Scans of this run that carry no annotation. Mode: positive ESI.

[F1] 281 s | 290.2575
"mass/charge","RA"
"90.9470","8"
"134.8986","8"
"144.8845","9"
"224.9057","7"
"231.0633","8"
"235.0761","8"
"242.2296","27"
"243.2380","7"
"247.9770","11"
"290.2564","100"

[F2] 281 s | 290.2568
"mass/charge","RA"
"90.9497","4"
"102.0622","4"
"136.0220","5"
"138.9661","4"
"242.2348","13"
"243.2312","4"
"249.0909","6"
"264.0584","5"
"267.0050","5"
"290.2585","100"

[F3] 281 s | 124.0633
"mass/charge","RA"
"93.9563","4"
"100.9223","2"
"113.9394","10"
"124.0618","100"

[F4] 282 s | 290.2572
"mass/charge","RA"
"164.0857","6"
"165.9295","6"
"170.9208","6"
"171.1051","7"
"217.1732","7"
"242.2289","33"
"243.2599","7"
"250.9607","6"
"266.9940","6"
"290.2578","100"

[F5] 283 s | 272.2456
"mass/charge","RA"
"100.0538","23"
"106.0603","20"
"181.0348","25"
"222.9493","28"
"235.1553","25"
"249.9739","24"
"254.0407","21"
"254.2041","34"
"254.2348","100"
"272.2475","88"

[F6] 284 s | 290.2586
"mass/charge","RA"
"122.0537","14"
"186.9329","12"
"220.9030","9"
"242.2385","21"
"242.9230","8"
"242.9525","8"
"243.2332","9"
"266.9253","9"
"270.8893","10"
"290.2585","100"

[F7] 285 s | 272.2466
"mass/charge","RA"
"111.0534","19"
"128.0470","15"
"130.9779","15"
"137.1619","15"
"153.0298","15"
"189.0175","18"
"197.0208","16"
"235.9196","23"
"254.2326","100"
"272.2472","60"

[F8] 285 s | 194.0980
"mass/charge","RA"
"130.9780","11"
"135.0205","44"
"151.0407","9"
"164.0196","8"
"166.0695","7"
"168.8526","8"
"171.0135","8"
"177.1077","9"
"181.0350","7"
"194.0996","100"

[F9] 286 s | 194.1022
"mass/charge","RA"
"82.9902","6"
"86.9456","8"
"99.9592","15"
"105.0209","6"
"133.0831","6"
"135.0258","33"
"179.0525","8"
"180.8905","8"
"182.9484","9"
"194.0992","100"

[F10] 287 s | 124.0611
"mass/charge","RA"
"81.9068","3"
"84.9310","7"
"113.9400","3"
"116.9136","3"
"124.0626","100"

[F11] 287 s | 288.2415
"mass/charge","RA"
"88.0463","23"
"139.0321","7"
"189.9885","9"
"204.8725","20"
"214.9784","7"
"227.1853","17"
"237.9202","7"
"240.9819","9"
"264.9724","7"
"288.2419","100"

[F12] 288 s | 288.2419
"mass/charge","RA"
"88.0461","51"
"90.9522","4"
"106.0594","22"
"109.0790","4"
"140.9572","4"
"227.1842","40"
"228.2084","4"
"240.9245","4"
"282.9437","4"
"288.2420","100"

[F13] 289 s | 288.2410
"mass/charge","RA"
"88.0457","29"
"106.0611","11"
"195.1180","2"
"196.1877","2"
"227.1858","31"
"228.1882","6"
"242.2330","3"
"264.9209","3"
"269.1583","2"
"288.2418","100"

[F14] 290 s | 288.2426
"mass/charge","RA"
"85.0733","5"
"88.0462","54"
"95.0592","3"
"106.0605","12"
"110.0753","4"
"112.9654","3"
"139.0517","3"
"227.1846","41"
"248.9563","3"
"288.2414","100"

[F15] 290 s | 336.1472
"mass/charge","RA"
"123.0917","18"
"124.0878","38"
"136.0299","100"
"152.8586","11"
"162.0485","17"
"182.8669","13"
"226.1408","13"
"242.1213","22"
"297.8656","13"
"298.1331","11"

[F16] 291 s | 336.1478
"mass/charge","RA"
"124.0896","37"
"136.0296","100"
"138.0268","11"
"213.1093","11"
"242.1261","28"
"262.8015","11"
"292.8934","10"
"294.9683","14"
"304.9450","12"
"336.1480","81"

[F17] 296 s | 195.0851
"mass/charge","RA"
"84.9298","83"
"99.9571","35"
"101.9234","38"
"134.9417","39"
"135.0204","100"
"139.9784","40"
"149.0673","30"
"172.9575","32"
"175.0083","39"
"179.9247","36"

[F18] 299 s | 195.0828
"mass/charge","RA"
"84.9306","14"
"95.0204","18"
"98.9586","14"
"135.0247","16"
"150.9836","23"
"163.0860","15"
"167.0490","100"
"170.9603","19"
"184.9845","15"
"187.0093","16"

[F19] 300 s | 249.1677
"mass/charge","RA"
"109.0773","9"
"148.9848","11"
"153.0756","9"
"161.0085","10"
"168.9531","10"
"172.9575","12"
"202.9108","10"
"230.0453","12"
"232.9513","10"
"249.1681","100"

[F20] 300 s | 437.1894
"mass/charge","RA"
"76.8959","11"
"191.1216","11"
"270.9785","12"
"318.8741","9"
"324.0654","11"
"326.8141","13"
"345.9646","8"
"350.9864","10"
"403.9995","10"
"437.1883","100"

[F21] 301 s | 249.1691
"mass/charge","RA"
"124.0592","13"
"130.9805","9"
"137.9383","8"
"154.9205","8"
"166.9211","10"
"169.0326","8"
"197.0412","10"
"214.1222","10"
"245.0797","8"
"249.1708","100"

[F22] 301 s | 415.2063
"mass/charge","RA"
"119.0599","100"
"120.0640","12"
"135.0571","31"
"147.0437","4"
"213.1008","3"
"276.9946","5"
"282.0528","3"
"334.8417","4"
"344.9887","3"
"415.2059","8"

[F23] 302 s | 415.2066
"mass/charge","RA"
"119.0599","100"
"120.0622","18"
"133.0436","4"
"135.0573","20"
"176.0431","4"
"262.9172","3"
"281.1292","6"
"298.8597","4"
"344.0353","3"
"405.3088","4"

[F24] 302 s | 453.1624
"mass/charge","RA"
"243.9228","8"
"268.2373","12"
"292.8430","12"
"317.0316","9"
"322.9751","8"
"394.3469","17"
"396.7218","8"
"402.3169","11"
"408.0073","12"
"453.1623","100"

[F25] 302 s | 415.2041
"mass/charge","RA"
"117.0453","10"
"119.0603","100"
"120.0623","13"
"124.0612","6"
"135.0558","8"
"264.9146","5"
"267.9426","6"
"302.8730","6"
"371.1906","5"
"385.0871","5"

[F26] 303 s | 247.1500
"mass/charge","RA"
"110.9467","7"
"124.0638","100"
"159.0991","8"
"165.0901","8"
"166.9061","9"
"171.9572","7"
"202.9308","8"
"222.9974","19"
"236.0715","14"
"237.9767","8"

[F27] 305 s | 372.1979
"mass/charge","RA"
"82.9151","17"
"141.9959","27"
"229.8984","16"
"239.1133","22"
"270.2313","18"
"310.2234","67"
"312.2443","20"
"326.1898","21"
"344.2050","16"
"372.1965","100"

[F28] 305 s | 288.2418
"mass/charge","RA"
"88.0459","35"
"106.0592","100"
"107.0625","6"
"227.1861","24"
"228.1902","4"
"270.2323","6"
"288.2415","98"

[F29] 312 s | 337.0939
"mass/charge","RA"
"180.9958","6"
"233.8727","4"
"248.1165","4"
"260.7852","4"
"288.8880","5"
"292.8820","4"
"293.9390","6"
"318.1166","5"
"335.2006","12"
"337.0974","100"

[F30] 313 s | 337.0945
"mass/charge","RA"
"93.0300","3"
"175.0208","4"
"184.8849","3"
"224.8974","3"
"265.8347","3"
"281.2065","3"
"295.0627","5"
"295.1871","3"
"317.6698","4"
"337.0964","100"

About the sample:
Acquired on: maXis
Run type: blank
Project: 20200205 FecalKit LCMS Evaluation
